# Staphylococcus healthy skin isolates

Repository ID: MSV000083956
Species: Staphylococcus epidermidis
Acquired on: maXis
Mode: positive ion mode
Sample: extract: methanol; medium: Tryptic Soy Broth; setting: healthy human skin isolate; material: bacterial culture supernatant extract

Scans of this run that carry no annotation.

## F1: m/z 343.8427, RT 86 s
pk 110.071 1.00, pk 129.101 0.22, pk 130.085 0.30, pk 147.113 0.41, pk 217.133 0.22, pk 226.156 0.20, pk 229.122 0.35, pk 229.153 0.30, pk 244.165 0.95, pk 245.167 0.29, pk 262.133 0.19, pk 266.157 0.32, pk 325.185 0.21, pk 343.846 0.36

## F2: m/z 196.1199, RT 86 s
pk 84.077 0.21, pk 98.063 0.20, pk 101.097 0.16, pk 116.066 0.18, pk 120.079 1.00, pk 121.085 0.14, pk 121.151 0.17, pk 129.094 0.14, pk 130.080 0.11, pk 147.108 0.20, pk 150.074 0.15, pk 167.072 0.16, pk 169.090 0.16, pk 169.135 0.35

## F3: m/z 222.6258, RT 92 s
pk 84.044 0.17, pk 88.042 0.12, pk 115.086 0.45, pk 130.050 1.00, pk 131.059 0.09, pk 161.059 0.08, pk 173.130 0.74, pk 174.132 0.19, pk 181.099 0.14, pk 185.131 0.08, pk 185.164 0.16, pk 201.122 0.36, pk 202.135 0.10, pk 213.160 0.12

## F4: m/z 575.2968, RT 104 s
pk 133.061 0.26, pk 187.107 0.31, pk 199.184 0.29, pk 217.083 0.20, pk 227.103 0.47, pk 234.101 0.31, pk 244.091 0.29, pk 244.130 0.35, pk 332.173 0.20, pk 342.194 0.19, pk 349.134 0.55, pk 443.244 0.24, pk 486.214 0.19, pk 573.288 1.00

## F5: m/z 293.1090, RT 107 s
pk 84.045 0.06, pk 120.081 0.17, pk 136.073 0.08, pk 165.054 0.07, pk 166.086 0.25, pk 182.077 0.08, pk 222.060 0.06, pk 231.071 0.05, pk 244.163 0.06, pk 247.107 0.08, pk 252.081 0.05, pk 262.089 0.20, pk 263.096 0.19, pk 293.107 1.00

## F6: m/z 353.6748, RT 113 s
pk 120.080 0.12, pk 127.085 0.62, pk 129.103 0.11, pk 130.086 0.16, pk 147.113 0.17, pk 175.090 1.00, pk 203.084 0.55, pk 233.095 0.10, pk 235.103 0.11, pk 245.074 0.18, pk 260.194 0.74, pk 261.201 0.12, pk 263.098 0.11, pk 353.676 0.13

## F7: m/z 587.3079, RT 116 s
pk 183.116 0.10, pk 197.129 0.09, pk 203.104 0.09, pk 215.139 1.00, pk 217.117 0.53, pk 226.123 0.10, pk 244.131 0.10, pk 245.111 0.39, pk 346.154 0.10, pk 455.212 0.32, pk 456.214 0.09, pk 577.312 0.09, pk 585.306 0.16, pk 587.300 0.53

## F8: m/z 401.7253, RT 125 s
pk 129.101 0.06, pk 147.075 0.18, pk 181.132 0.05, pk 187.110 0.06, pk 215.138 0.05, pk 227.102 0.11, pk 233.125 0.07, pk 244.127 1.00, pk 245.130 0.11, pk 261.121 0.07, pk 281.198 0.07, pk 299.207 0.34, pk 300.209 0.07, pk 396.258 0.05

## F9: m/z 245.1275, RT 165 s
pk 86.094 0.11, pk 99.078 0.08, pk 158.048 0.08, pk 172.114 0.02, pk 217.115 0.07, pk 245.125 1.00

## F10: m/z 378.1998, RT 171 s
pk 86.094 0.29, pk 173.127 0.35, pk 201.125 0.38, pk 212.097 0.45, pk 213.155 0.47, pk 217.137 0.32, pk 226.116 0.26, pk 229.154 1.00, pk 243.136 0.30, pk 244.126 0.89, pk 245.125 0.25, pk 284.124 0.25, pk 316.152 0.25, pk 376.230 0.37

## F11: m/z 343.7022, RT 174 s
pk 116.069 0.25, pk 164.078 0.05, pk 169.109 0.08, pk 186.133 0.05, pk 197.102 0.06, pk 213.089 0.05, pk 214.126 0.22, pk 225.097 0.05, pk 229.117 0.08, pk 229.154 1.00, pk 230.113 0.10, pk 230.155 0.18, pk 253.104 0.05, pk 311.180 0.06

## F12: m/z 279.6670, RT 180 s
pk 120.080 1.00, pk 121.082 0.14, pk 166.086 0.47, pk 167.092 0.09, pk 169.132 0.12, pk 171.149 0.38, pk 172.156 0.05, pk 182.114 0.05, pk 195.114 0.11, pk 197.129 0.11, pk 199.145 0.41, pk 223.189 0.05, pk 263.133 0.16, pk 264.143 0.05

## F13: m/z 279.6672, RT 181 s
pk 114.929 0.07, pk 120.081 1.00, pk 121.080 0.07, pk 144.088 0.06, pk 166.085 0.49, pk 167.113 0.18, pk 169.136 0.16, pk 171.148 0.51, pk 195.110 0.08, pk 197.129 0.23, pk 199.141 0.36, pk 263.139 0.22, pk 264.146 0.09, pk 266.188 0.09

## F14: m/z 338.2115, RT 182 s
pk 116.043 0.12, pk 116.070 1.00, pk 117.073 0.08, pk 120.083 0.09, pk 130.047 0.06, pk 144.115 0.06, pk 164.116 0.08, pk 166.059 0.18, pk 179.131 0.07, pk 220.103 0.06, pk 237.137 0.32, pk 251.151 0.06, pk 261.133 0.11, pk 279.143 0.07

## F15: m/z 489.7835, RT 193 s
pk 116.072 0.07, pk 173.129 0.32, pk 201.121 0.13, pk 226.118 0.23, pk 229.154 0.68, pk 230.159 0.05, pk 312.162 0.06, pk 326.206 1.00, pk 327.207 0.18, pk 340.163 0.27, pk 341.154 0.07, pk 425.250 0.08, pk 437.219 0.05, pk 453.247 0.23

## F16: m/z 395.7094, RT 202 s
pk 86.094 0.38, pk 116.067 0.21, pk 120.082 0.23, pk 136.077 0.55, pk 155.078 0.23, pk 217.134 0.60, pk 229.153 1.00, pk 233.129 0.30, pk 245.124 0.68, pk 246.133 0.33, pk 261.122 0.76, pk 330.669 0.25, pk 383.223 0.31, pk 387.196 0.24

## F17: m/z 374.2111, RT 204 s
pk 116.073 0.10, pk 167.085 0.11, pk 167.103 0.12, pk 167.121 0.20, pk 172.117 0.10, pk 181.127 0.27, pk 209.126 0.15, pk 213.125 0.61, pk 229.099 0.10, pk 229.155 0.09, pk 257.136 0.09, pk 326.207 1.00, pk 327.209 0.26, pk 374.209 0.14

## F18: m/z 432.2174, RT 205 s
pk 116.070 0.32, pk 120.081 1.00, pk 121.081 0.09, pk 169.095 0.11, pk 199.109 0.11, pk 211.146 0.08, pk 217.132 0.18, pk 223.107 0.39, pk 225.122 0.07, pk 227.105 0.38, pk 229.154 0.17, pk 245.131 0.13, pk 316.166 0.09, pk 326.166 0.18

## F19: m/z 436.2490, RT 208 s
pk 116.069 1.00, pk 175.088 0.32, pk 183.140 0.26, pk 197.126 0.23, pk 206.127 0.32, pk 215.065 0.30, pk 217.129 0.38, pk 229.153 0.70, pk 230.158 0.25, pk 243.140 0.21, pk 245.133 0.37, pk 273.135 0.21, pk 326.174 0.35, pk 357.221 0.34

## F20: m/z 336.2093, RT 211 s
pk 86.096 0.30, pk 120.079 0.88, pk 132.102 1.00, pk 169.130 0.12, pk 171.147 0.51, pk 172.144 0.09, pk 195.113 0.32, pk 199.143 0.36, pk 200.148 0.09, pk 217.133 0.11, pk 245.124 0.15, pk 279.167 0.13, pk 296.195 0.15, pk 314.181 0.11

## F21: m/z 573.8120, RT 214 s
pk 118.082 0.20, pk 171.148 0.45, pk 195.112 0.19, pk 199.105 0.21, pk 199.142 0.62, pk 217.138 0.23, pk 227.101 0.33, pk 229.157 0.66, pk 230.114 1.00, pk 245.124 0.30, pk 342.186 0.25, pk 344.182 0.73, pk 474.747 0.45, pk 475.238 0.25

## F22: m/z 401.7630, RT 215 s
pk 116.072 0.08, pk 183.151 0.09, pk 211.146 0.11, pk 223.153 0.08, pk 229.153 1.00, pk 230.160 0.08, pk 234.124 0.26, pk 235.124 0.08, pk 251.153 0.69, pk 252.154 0.12, pk 261.136 0.11, pk 279.150 0.07, pk 364.237 0.25, pk 376.201 0.28

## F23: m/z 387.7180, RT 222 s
pk 118.086 0.12, pk 151.121 0.07, pk 186.092 0.11, pk 197.101 0.11, pk 215.136 0.11, pk 229.154 1.00, pk 230.157 0.07, pk 245.126 0.11, pk 283.159 0.09, pk 285.136 0.09, pk 302.159 0.13, pk 339.169 0.09, pk 385.254 0.11, pk 386.179 0.14

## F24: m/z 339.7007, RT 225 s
pk 116.071 1.00, pk 133.102 0.07, pk 146.098 0.07, pk 185.108 0.24, pk 195.092 0.09, pk 212.116 0.78, pk 213.123 0.18, pk 224.086 0.09, pk 233.117 0.07, pk 240.119 0.08, pk 308.163 0.07, pk 325.137 0.09, pk 325.200 0.22, pk 326.208 0.07

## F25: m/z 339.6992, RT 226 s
pk 116.069 0.63, pk 185.105 0.45, pk 212.119 1.00, pk 213.121 0.34, pk 230.047 0.16, pk 239.144 0.16, pk 241.057 0.18, pk 258.068 0.22, pk 280.170 0.26, pk 297.137 0.24, pk 312.112 0.22, pk 325.175 0.29, pk 325.199 0.54, pk 326.204 0.31

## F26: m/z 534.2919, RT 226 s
pk 116.070 0.14, pk 120.074 0.12, pk 215.140 0.19, pk 216.140 0.11, pk 223.103 0.11, pk 229.153 0.32, pk 230.158 0.32, pk 241.151 0.13, pk 245.114 1.00, pk 246.104 0.11, pk 261.161 0.16, pk 342.181 0.11, pk 455.271 0.12, pk 516.272 0.12

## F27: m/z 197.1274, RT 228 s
pk 114.865 0.03, pk 149.109 0.12, pk 169.131 0.17, pk 178.124 0.05, pk 197.125 1.00

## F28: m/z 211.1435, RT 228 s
pk 98.058 0.12, pk 105.031 0.08, pk 114.085 0.09, pk 154.073 0.08, pk 164.079 0.10, pk 183.143 0.11, pk 211.141 1.00

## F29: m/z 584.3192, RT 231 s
pk 86.101 0.22, pk 116.072 0.28, pk 183.144 0.21, pk 197.120 0.21, pk 211.140 0.27, pk 229.156 0.64, pk 231.124 1.00, pk 232.128 0.39, pk 244.126 0.22, pk 245.117 0.23, pk 259.113 0.31, pk 260.124 0.21, pk 326.206 0.66, pk 383.232 0.24

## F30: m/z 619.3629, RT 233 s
pk 116.070 0.20, pk 213.161 0.50, pk 215.138 0.27, pk 217.131 0.21, pk 227.105 0.22, pk 245.113 0.33, pk 312.196 0.19, pk 312.226 0.54, pk 342.179 0.26, pk 344.179 1.00, pk 358.208 0.20, pk 359.205 0.19, pk 475.989 0.22, pk 583.315 0.22

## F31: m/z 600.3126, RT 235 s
pk 116.071 0.36, pk 211.127 0.21, pk 229.154 1.00, pk 230.100 0.27, pk 247.120 0.78, pk 248.114 0.20, pk 264.151 0.20, pk 275.113 0.80, pk 360.175 0.30, pk 360.200 0.34, pk 372.163 0.63, pk 383.227 0.22, pk 485.258 0.73, pk 600.315 0.39

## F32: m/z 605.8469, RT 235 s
pk 186.122 0.43, pk 223.107 1.00, pk 229.148 0.54, pk 230.110 0.39, pk 230.160 0.54, pk 244.122 0.39, pk 245.113 0.92, pk 326.205 0.45, pk 331.156 0.45, pk 344.180 0.76, pk 384.226 0.52, pk 604.266 0.46, pk 604.298 0.46, pk 605.849 0.51

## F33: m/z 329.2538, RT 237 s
pk 116.065 0.18, pk 126.088 0.26, pk 159.027 0.23, pk 159.067 0.36, pk 175.114 0.34, pk 213.160 0.37, pk 234.096 0.20, pk 245.139 0.24, pk 310.225 0.33, pk 311.199 1.00, pk 312.208 0.41, pk 312.236 0.23, pk 313.204 0.23, pk 329.249 0.93

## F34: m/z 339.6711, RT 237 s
pk 86.093 0.17, pk 116.068 1.00, pk 117.074 0.13, pk 194.103 0.11, pk 212.059 0.18, pk 231.119 0.12, pk 240.045 0.12, pk 240.097 0.10, pk 248.079 0.11, pk 251.217 0.09, pk 257.076 0.21, pk 258.071 0.24, pk 303.087 0.12, pk 325.136 0.88

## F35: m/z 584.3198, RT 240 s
pk 183.150 0.34, pk 211.144 0.61, pk 229.156 0.14, pk 231.126 0.59, pk 245.102 0.12, pk 259.116 0.40, pk 326.169 0.23, pk 326.204 1.00, pk 344.181 0.19, pk 356.175 0.33, pk 360.177 0.30, pk 469.255 0.53, pk 470.252 0.37, pk 584.314 0.35

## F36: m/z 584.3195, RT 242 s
pk 183.147 0.86, pk 211.145 0.77, pk 217.133 0.44, pk 227.168 0.55, pk 229.120 0.53, pk 229.155 0.91, pk 230.105 0.41, pk 231.124 0.88, pk 259.113 0.98, pk 263.134 0.89, pk 326.203 0.59, pk 344.177 0.98, pk 469.256 1.00, pk 584.325 0.59

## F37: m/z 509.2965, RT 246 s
pk 116.067 0.23, pk 158.057 0.07, pk 229.157 0.38, pk 245.109 0.09, pk 281.148 0.96, pk 282.148 0.16, pk 326.208 0.25, pk 359.157 0.07, pk 366.246 0.07, pk 367.247 0.11, pk 394.233 1.00, pk 395.223 0.13, pk 396.225 0.11, pk 509.291 0.15

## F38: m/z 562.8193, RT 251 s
pk 101.075 0.50, pk 116.070 0.35, pk 181.101 0.31, pk 183.144 0.33, pk 187.150 0.32, pk 199.144 1.00, pk 201.142 0.37, pk 227.108 0.51, pk 230.095 0.35, pk 249.064 0.34, pk 291.135 0.43, pk 342.176 0.39, pk 344.183 0.97, pk 455.259 0.68

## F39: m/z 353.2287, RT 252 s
pk 135.039 0.14, pk 177.153 0.15, pk 179.114 0.65, pk 180.115 0.14, pk 206.105 0.19, pk 235.110 1.00, pk 236.115 0.18, pk 238.128 0.14, pk 254.155 0.17, pk 275.132 0.23, pk 289.104 0.14, pk 350.204 0.14, pk 351.200 0.19, pk 353.230 0.71

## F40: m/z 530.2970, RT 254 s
pk 120.083 0.22, pk 211.144 0.46, pk 229.152 0.62, pk 230.153 0.31, pk 245.137 0.21, pk 247.145 0.27, pk 273.171 0.21, pk 279.130 0.21, pk 299.138 0.39, pk 344.178 0.19, pk 376.212 0.22, pk 473.260 0.23, pk 511.050 0.20, pk 530.291 1.00

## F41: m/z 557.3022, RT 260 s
pk 116.072 0.26, pk 197.160 0.12, pk 205.079 0.15, pk 216.142 0.18, pk 217.113 0.16, pk 230.153 0.16, pk 245.110 1.00, pk 263.136 0.14, pk 320.051 0.13, pk 342.160 0.26, pk 342.184 0.11, pk 360.188 0.79, pk 384.177 0.14, pk 455.269 0.17

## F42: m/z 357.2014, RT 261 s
pk 132.056 0.26, pk 151.143 0.26, pk 167.063 0.20, pk 183.149 0.20, pk 211.172 0.22, pk 228.154 0.22, pk 229.158 0.88, pk 241.112 0.19, pk 247.119 1.00, pk 248.121 0.58, pk 275.113 0.79, pk 283.118 0.25, pk 292.103 0.35, pk 310.106 0.28

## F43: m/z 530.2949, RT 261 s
pk 116.070 0.08, pk 174.087 0.07, pk 188.045 0.09, pk 200.068 0.12, pk 206.060 0.19, pk 229.152 1.00, pk 230.153 0.17, pk 299.140 0.17, pk 300.130 0.13, pk 301.128 0.09, pk 314.994 0.08, pk 431.209 0.13, pk 465.232 0.08, pk 530.301 0.28

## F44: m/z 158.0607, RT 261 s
pk 102.090 0.59, pk 130.126 0.67, pk 133.977 0.87, pk 158.057 1.00

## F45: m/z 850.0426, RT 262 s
pk 229.156 0.21, pk 244.125 0.16, pk 248.915 0.16, pk 316.159 0.15, pk 344.116 0.12, pk 344.169 0.18, pk 427.261 0.11, pk 441.989 0.11, pk 664.355 0.13, pk 675.975 0.12, pk 675.999 0.13, pk 807.921 0.11, pk 808.007 1.00, pk 809.009 0.27

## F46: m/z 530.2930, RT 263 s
pk 93.040 0.12, pk 120.086 0.19, pk 155.083 0.18, pk 188.045 0.12, pk 199.118 0.14, pk 225.121 0.12, pk 229.156 1.00, pk 230.154 0.15, pk 285.067 0.12, pk 302.157 0.13, pk 330.120 0.11, pk 515.159 0.12, pk 519.492 0.11, pk 530.294 0.11

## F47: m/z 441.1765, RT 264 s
pk 147.078 0.34, pk 167.063 0.31, pk 211.141 0.23, pk 223.161 0.19, pk 225.102 0.20, pk 266.128 1.00, pk 291.193 0.23, pk 294.125 0.28, pk 296.098 0.35, pk 297.109 0.19, pk 417.716 0.19, pk 419.155 0.19, pk 438.113 0.21, pk 439.291 0.70

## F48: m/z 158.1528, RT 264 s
pk 125.006 0.15, pk 158.155 1.00

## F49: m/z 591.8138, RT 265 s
pk 148.073 0.19, pk 175.081 0.23, pk 229.150 0.20, pk 230.114 0.20, pk 245.085 0.27, pk 245.111 1.00, pk 246.119 0.29, pk 308.187 0.19, pk 310.190 0.20, pk 330.842 0.28, pk 342.182 0.30, pk 356.192 0.21, pk 583.305 0.36, pk 584.315 0.19

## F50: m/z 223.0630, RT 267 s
pk 137.046 0.62, pk 195.122 0.43, pk 200.972 0.55, pk 223.061 1.00

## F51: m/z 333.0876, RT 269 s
pk 155.069 0.42, pk 211.048 0.36, pk 220.135 0.33, pk 258.070 0.31, pk 259.085 0.60, pk 264.085 0.29, pk 287.082 1.00, pk 288.080 0.33, pk 295.222 0.31, pk 305.088 0.85, pk 306.096 0.82, pk 317.194 0.49, pk 331.145 0.32, pk 331.194 0.34

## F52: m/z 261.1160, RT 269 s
pk 77.102 0.56, pk 95.086 1.00, pk 144.096 0.63, pk 164.932 0.56, pk 166.163 0.45, pk 183.175 0.96, pk 184.181 0.40, pk 188.130 0.54, pk 201.136 0.14, pk 219.003 0.47, pk 220.111 0.55, pk 225.045 0.12, pk 225.166 0.62

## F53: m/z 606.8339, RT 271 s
pk 199.107 0.14, pk 215.140 0.11, pk 227.110 0.24, pk 230.112 0.18, pk 239.213 0.09, pk 246.141 0.11, pk 248.118 0.10, pk 342.185 0.11, pk 344.180 1.00, pk 345.184 0.25, pk 411.217 0.09, pk 455.255 0.09, pk 485.254 0.09, pk 583.319 0.28

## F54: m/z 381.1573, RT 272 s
pk 99.079 0.08, pk 105.029 0.06, pk 118.083 0.10, pk 146.038 0.06, pk 186.103 0.06, pk 212.182 0.05, pk 229.124 0.06, pk 229.156 0.06, pk 231.126 0.10, pk 259.072 0.05, pk 273.132 0.24, pk 280.135 0.06, pk 301.129 0.12, pk 381.152 1.00

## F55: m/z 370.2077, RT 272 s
pk 86.096 0.14, pk 132.094 0.10, pk 160.050 0.32, pk 178.058 0.10, pk 183.149 0.22, pk 206.055 0.31, pk 229.154 0.77, pk 230.157 0.21, pk 273.135 1.00, pk 274.140 0.15, pk 275.131 0.07, pk 301.128 0.82, pk 302.028 0.07, pk 302.129 0.15

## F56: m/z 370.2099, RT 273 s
pk 116.070 0.11, pk 178.054 0.09, pk 179.058 0.06, pk 183.148 0.23, pk 188.046 0.10, pk 206.053 0.16, pk 211.140 0.12, pk 229.154 1.00, pk 230.155 0.15, pk 257.232 0.09, pk 273.136 0.67, pk 274.136 0.06, pk 292.199 0.06, pk 301.125 0.40

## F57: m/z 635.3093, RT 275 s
pk 105.071 0.18, pk 116.070 0.28, pk 176.122 0.19, pk 221.155 0.19, pk 233.056 0.18, pk 246.133 0.24, pk 314.171 0.23, pk 357.178 1.00, pk 358.199 0.22, pk 520.245 0.42, pk 521.265 0.31, pk 562.275 0.25, pk 606.195 0.27, pk 635.302 0.52

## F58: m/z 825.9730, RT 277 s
pk 182.047 0.17, pk 226.129 0.14, pk 230.104 0.15, pk 236.047 0.19, pk 244.124 0.27, pk 298.193 0.22, pk 331.161 0.15, pk 336.887 0.20, pk 403.167 0.15, pk 534.192 0.15, pk 693.934 0.21, pk 695.139 0.15, pk 823.433 0.18, pk 825.964 1.00

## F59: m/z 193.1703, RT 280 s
pk 176.942 0.12, pk 193.169 1.00

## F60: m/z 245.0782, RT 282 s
pk 120.079 0.23, pk 124.075 0.16, pk 181.101 0.16, pk 245.075 1.00

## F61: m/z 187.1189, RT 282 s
pk 163.113 0.13, pk 187.119 1.00

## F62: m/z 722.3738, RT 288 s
pk 129.101 0.64, pk 147.112 0.19, pk 166.087 0.34, pk 200.135 0.23, pk 262.115 0.32, pk 289.082 0.23, pk 294.182 1.00, pk 330.183 0.21, pk 376.197 0.20, pk 403.126 0.23, pk 488.235 0.37, pk 489.222 0.22, pk 516.170 0.20, pk 516.223 0.22

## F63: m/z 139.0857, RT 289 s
pk 92.058 0.06, pk 120.047 0.15, pk 121.079 0.17, pk 139.084 1.00

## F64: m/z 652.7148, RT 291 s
pk 86.095 0.25, pk 159.112 0.21, pk 171.116 0.23, pk 204.097 1.00, pk 216.138 0.33, pk 217.144 0.38, pk 258.148 0.54, pk 300.185 0.17, pk 329.186 0.19, pk 386.204 0.21, pk 499.284 0.31, pk 541.311 0.17, pk 590.306 0.17, pk 645.386 0.25

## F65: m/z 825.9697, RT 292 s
pk 106.044 0.18, pk 169.134 0.23, pk 229.142 0.18, pk 314.028 0.25, pk 326.209 0.20, pk 387.169 0.28, pk 402.161 0.20, pk 440.269 0.20, pk 469.932 0.18, pk 473.251 0.19, pk 571.117 0.22, pk 581.909 0.35, pk 822.016 0.35, pk 825.969 1.00

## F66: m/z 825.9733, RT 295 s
pk 245.896 0.27, pk 247.887 0.20, pk 281.920 0.22, pk 318.151 0.25, pk 358.160 0.22, pk 420.159 0.22, pk 439.931 0.22, pk 447.914 0.27, pk 499.147 0.23, pk 507.246 0.25, pk 515.081 0.23, pk 581.936 0.29, pk 693.917 0.28, pk 825.974 1.00

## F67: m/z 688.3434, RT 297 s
pk 183.150 0.24, pk 211.142 0.53, pk 212.147 0.15, pk 229.156 0.13, pk 250.061 0.16, pk 268.072 0.68, pk 326.205 1.00, pk 327.202 0.13, pk 335.151 0.74, pk 336.157 0.23, pk 363.142 0.63, pk 460.198 0.21, pk 573.273 0.28, pk 688.340 0.35

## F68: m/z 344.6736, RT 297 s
pk 86.090 0.05, pk 116.044 0.10, pk 116.070 1.00, pk 117.068 0.05, pk 132.100 0.05, pk 183.148 0.07, pk 227.119 0.05, pk 247.064 0.05, pk 250.057 0.06, pk 268.068 0.22, pk 269.073 0.08, pk 292.102 0.07, pk 335.146 0.61, pk 336.153 0.20

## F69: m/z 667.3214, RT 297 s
pk 167.063 0.05, pk 264.112 0.37, pk 265.110 0.04, pk 292.107 1.00, pk 293.111 0.19, pk 360.185 0.03, pk 439.168 0.04

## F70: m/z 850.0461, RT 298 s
pk 116.068 0.14, pk 248.924 0.15, pk 258.116 0.13, pk 304.925 0.12, pk 353.128 0.13, pk 373.190 0.15, pk 454.945 0.12, pk 457.210 0.19, pk 544.311 0.13, pk 607.413 0.15, pk 732.307 0.13, pk 807.992 1.00, pk 808.998 0.30, pk 850.044 0.41

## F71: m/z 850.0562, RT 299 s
pk 244.131 0.13, pk 326.212 0.08, pk 399.139 0.10, pk 441.224 0.09, pk 563.972 0.10, pk 655.973 0.09, pk 675.992 0.15, pk 791.468 0.08, pk 807.862 0.08, pk 808.004 1.00, pk 808.087 0.08, pk 808.994 0.08, pk 809.021 0.13, pk 811.841 0.08

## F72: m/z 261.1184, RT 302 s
pk 146.998 0.72, pk 190.064 0.54, pk 204.135 0.98, pk 213.153 0.77, pk 216.155 0.54, pk 219.115 1.00, pk 230.094 0.25, pk 241.275 0.89, pk 242.101 0.91

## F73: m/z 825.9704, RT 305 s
pk 230.113 0.66, pk 238.126 0.80, pk 247.944 0.69, pk 270.920 0.72, pk 356.844 1.00, pk 407.109 0.86, pk 513.289 0.68, pk 525.929 0.84, pk 561.922 0.70, pk 590.175 0.92, pk 615.716 0.69, pk 727.152 0.93, pk 795.261 0.65, pk 823.807 0.80

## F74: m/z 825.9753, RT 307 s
pk 227.916 1.00, pk 236.112 0.66, pk 249.086 0.63, pk 258.945 0.56, pk 298.187 0.55, pk 333.928 0.67, pk 335.911 0.72, pk 453.994 0.65, pk 490.299 0.70, pk 561.928 0.71, pk 577.977 0.88, pk 651.113 0.55, pk 723.313 0.66, pk 822.802 0.61

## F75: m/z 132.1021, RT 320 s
pk 87.096 0.10, pk 132.104 1.00

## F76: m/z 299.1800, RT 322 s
pk 95.083 0.10, pk 122.104 0.08, pk 216.073 0.06, pk 223.020 0.03, pk 239.210 0.06, pk 252.051 0.07, pk 253.171 0.07, pk 254.154 0.05, pk 257.245 0.07, pk 258.246 0.05, pk 261.229 0.06, pk 263.212 0.07, pk 299.181 1.00

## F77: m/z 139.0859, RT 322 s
pk 80.948 0.17, pk 111.079 0.07, pk 120.042 0.24, pk 139.088 1.00

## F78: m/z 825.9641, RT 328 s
pk 177.054 0.15, pk 247.877 0.12, pk 445.876 0.15, pk 449.908 0.13, pk 467.925 0.12, pk 533.239 0.13, pk 556.003 0.15, pk 577.967 0.10, pk 581.957 0.14, pk 693.968 0.10, pk 695.938 0.10, pk 707.056 0.16, pk 725.422 0.11, pk 825.958 1.00

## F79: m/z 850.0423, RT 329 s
pk 235.974 0.17, pk 256.966 0.15, pk 289.129 0.16, pk 395.150 0.13, pk 411.939 0.15, pk 437.189 0.24, pk 451.973 0.15, pk 563.964 0.13, pk 675.996 0.23, pk 677.009 0.13, pk 807.891 0.13, pk 808.028 1.00, pk 809.008 0.16, pk 850.036 0.64

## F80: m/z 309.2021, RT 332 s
pk 251.190 1.00, pk 291.186 0.96, pk 297.080 0.41, pk 307.265 0.66

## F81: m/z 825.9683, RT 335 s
pk 198.955 0.12, pk 245.904 0.12, pk 248.921 0.15, pk 256.020 0.14, pk 263.903 0.12, pk 266.969 0.22, pk 270.870 0.12, pk 309.177 0.14, pk 358.159 0.13, pk 460.257 0.14, pk 613.171 0.12, pk 656.983 0.12, pk 759.147 0.12, pk 825.963 1.00

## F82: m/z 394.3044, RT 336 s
pk 97.103 0.71, pk 110.088 0.27, pk 167.022 0.64, pk 206.068 0.19, pk 207.214 0.69, pk 228.108 1.00, pk 293.075 0.81, pk 295.218 0.41, pk 301.792 0.46, pk 337.116 0.66

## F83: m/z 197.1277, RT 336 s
pk 97.989 0.11, pk 124.098 0.07, pk 141.141 0.04, pk 169.008 0.06, pk 169.129 0.07, pk 169.875 0.07, pk 190.957 0.03, pk 197.125 1.00

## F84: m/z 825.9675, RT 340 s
pk 273.118 0.17, pk 318.000 0.14, pk 386.256 0.15, pk 413.929 0.17, pk 430.912 0.15, pk 447.897 0.14, pk 488.918 0.16, pk 537.446 0.16, pk 561.927 0.16, pk 567.090 0.15, pk 581.925 0.25, pk 583.890 0.17, pk 822.031 0.16, pk 825.964 1.00

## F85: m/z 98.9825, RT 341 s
pk 98.958 0.13, pk 98.984 1.00

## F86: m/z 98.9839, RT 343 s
pk 98.986 1.00

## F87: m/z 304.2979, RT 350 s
pk 212.229 1.00, pk 246.078 0.29, pk 285.936 0.40

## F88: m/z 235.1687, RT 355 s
pk 142.022 0.14, pk 179.111 0.18, pk 199.243 0.06, pk 235.172 1.00

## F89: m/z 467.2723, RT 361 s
pk 229.040 0.11, pk 239.237 0.14, pk 271.103 0.10, pk 286.147 0.09, pk 301.074 0.14, pk 313.269 1.00, pk 313.831 0.09, pk 314.293 0.15, pk 315.288 0.13, pk 339.212 0.14, pk 368.861 0.05, pk 422.926 0.17, pk 433.175 0.15, pk 449.259 0.21

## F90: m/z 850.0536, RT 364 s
pk 189.912 0.15, pk 214.853 0.20, pk 249.895 0.17, pk 289.941 0.23, pk 349.008 0.16, pk 429.969 0.18, pk 436.928 0.15, pk 524.945 0.17, pk 543.957 0.16, pk 696.982 0.17, pk 807.742 0.19, pk 807.997 1.00, pk 808.970 0.29, pk 850.058 0.44

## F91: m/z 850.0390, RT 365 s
pk 175.992 0.28, pk 269.146 0.18, pk 319.905 0.17, pk 326.786 0.18, pk 332.102 0.22, pk 342.835 0.19, pk 451.952 0.18, pk 510.355 0.26, pk 563.241 0.17, pk 676.978 0.20, pk 807.927 0.18, pk 807.973 1.00, pk 808.013 0.99, pk 809.008 0.51
